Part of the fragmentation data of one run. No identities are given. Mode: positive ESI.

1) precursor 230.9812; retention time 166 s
<peaks>
  186.992|99
  158.997|100
  140.987|56
  131.070|59
</peaks>

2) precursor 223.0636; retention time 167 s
<peaks>
  209.013|38
  173.526|100
  117.213|17
  96.838|16
  84.734|20
  82.483|18
  78.133|19
  75.775|21
  73.699|18
  73.685|17
  64.821|18
  64.055|18
  54.920|20
  50.881|20
</peaks>

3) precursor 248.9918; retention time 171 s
<peaks>
  233.529|5
  186.993|11
  177.985|5
  173.526|100
  173.516|18
  108.283|6
  82.354|5
  78.853|5
  69.499|5
  61.215|5
  58.097|5
  56.277|6
  55.033|5
  51.271|5
</peaks>

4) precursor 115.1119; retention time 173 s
<peaks>
  108.959|8
  96.996|11
  95.017|12
  92.062|7
  91.058|100
  90.948|14
  81.001|10
</peaks>

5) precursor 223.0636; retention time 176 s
<peaks>
  209.012|100
  179.870|45
  162.841|46
  134.046|39
  105.979|40
  94.928|39
  64.082|40
</peaks>

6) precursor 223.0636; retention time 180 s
<peaks>
  209.013|100
  92.065|25
  78.066|28
  69.100|29
</peaks>

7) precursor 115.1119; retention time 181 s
<peaks>
  108.959|7
  96.996|13
  96.993|6
  95.017|6
  93.037|6
  92.058|6
  91.058|100
  90.948|24
  86.892|5
  72.054|6
</peaks>

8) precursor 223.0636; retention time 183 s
<peaks>
  173.522|100
  166.254|17
  131.488|15
  123.416|13
  91.058|17
  77.467|14
  75.360|15
  60.113|14
  59.759|14
  57.967|14
  53.989|15
</peaks>

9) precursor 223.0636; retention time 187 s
<peaks>
  173.526|100
  158.581|20
  139.356|18
  134.859|20
  111.104|18
  71.539|20
  70.451|18
  66.522|19
  62.772|20
  59.327|17
  54.817|18
  54.758|18
  53.277|17
  51.978|16
</peaks>

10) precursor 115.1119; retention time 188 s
<peaks>
  108.959|10
  96.996|10
  95.017|6
  92.058|6
  91.058|100
  90.948|26
  81.001|8
  78.103|6
</peaks>

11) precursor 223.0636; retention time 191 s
<peaks>
  209.013|100
  102.898|73
  101.127|72
  85.977|80
</peaks>

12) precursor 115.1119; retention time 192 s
<peaks>
  108.959|7
  96.996|11
  95.016|6
  91.058|100
  90.948|23
  81.001|9
</peaks>

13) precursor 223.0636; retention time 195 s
<peaks>
  209.013|100
  186.068|45
  138.065|62
  111.003|46
  107.980|47
  58.913|45
  52.008|54
</peaks>

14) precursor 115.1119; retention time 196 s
<peaks>
  108.959|10
  96.996|9
  91.058|100
  90.949|34
  90.945|9
  81.001|8
  52.941|6
</peaks>

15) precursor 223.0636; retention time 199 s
<peaks>
  209.013|100
  189.876|48
  165.811|54
  153.905|47
  87.066|48
  56.069|50
</peaks>

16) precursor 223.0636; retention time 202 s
<peaks>
  211.140|92
  169.935|100
  148.991|89
  141.147|98
  141.066|100
  111.958|89
  78.089|98
</peaks>

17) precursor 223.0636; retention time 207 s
<peaks>
  209.013|100
  195.899|22
  180.865|24
  161.874|24
  80.057|22
</peaks>

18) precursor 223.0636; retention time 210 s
<peaks>
  209.012|17
  173.524|100
  147.737|15
  134.316|15
  121.317|15
  101.799|15
  96.675|16
  69.110|14
  64.935|14
  58.615|16
  56.399|14
  53.614|14
  52.824|16
  50.498|14
</peaks>

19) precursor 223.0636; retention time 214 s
<peaks>
  209.013|43
  206.661|25
  173.528|49
  173.519|100
  114.231|22
  74.591|24
  60.019|21
  52.172|21
  51.762|27
</peaks>

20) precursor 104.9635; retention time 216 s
<peaks>
  103.055|7
  95.050|25
  91.058|100
  86.993|9
  75.912|7
  62.082|7
</peaks>

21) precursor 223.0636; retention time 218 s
<peaks>
  209.013|100
  169.934|76
  149.024|77
  91.010|65
  84.914|73
</peaks>

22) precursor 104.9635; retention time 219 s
<peaks>
  95.050|28
  91.058|100
  86.993|18
  84.000|5
</peaks>

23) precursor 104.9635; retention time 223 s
<peaks>
  102.105|5
  96.996|6
  95.050|12
  91.058|100
  90.948|10
  86.993|10
  77.916|6
  75.070|5
  69.959|6
  69.922|5
</peaks>

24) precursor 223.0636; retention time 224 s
<peaks>
  209.012|100
  175.981|95
  109.099|87
  82.080|75
</peaks>

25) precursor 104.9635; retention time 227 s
<peaks>
  103.055|8
  95.050|25
  91.058|100
  86.993|11
  85.876|5
  65.016|6
</peaks>

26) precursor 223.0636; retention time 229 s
<peaks>
  214.224|69
  209.013|100
  207.034|62
  198.016|62
  187.051|66
  178.808|57
  119.123|67
  75.035|66
</peaks>

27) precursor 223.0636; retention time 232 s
<peaks>
  209.013|100
  170.185|46
  131.988|46
  103.911|53
  79.950|47
</peaks>

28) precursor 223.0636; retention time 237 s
<peaks>
  209.013|100
  125.155|75
  68.969|77
  66.924|64
</peaks>

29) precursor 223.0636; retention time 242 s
<peaks>
  209.012|100
  201.138|55
  112.022|51
  107.083|43
  102.059|43
</peaks>

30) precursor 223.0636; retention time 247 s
<peaks>
  189.934|14
  173.528|32
  173.519|100
  165.775|12
  147.820|14
  75.914|12
  72.847|14
  72.702|13
  70.570|13
  58.678|13
  50.752|11
  50.390|13
</peaks>

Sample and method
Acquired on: Thermo Fusion
Run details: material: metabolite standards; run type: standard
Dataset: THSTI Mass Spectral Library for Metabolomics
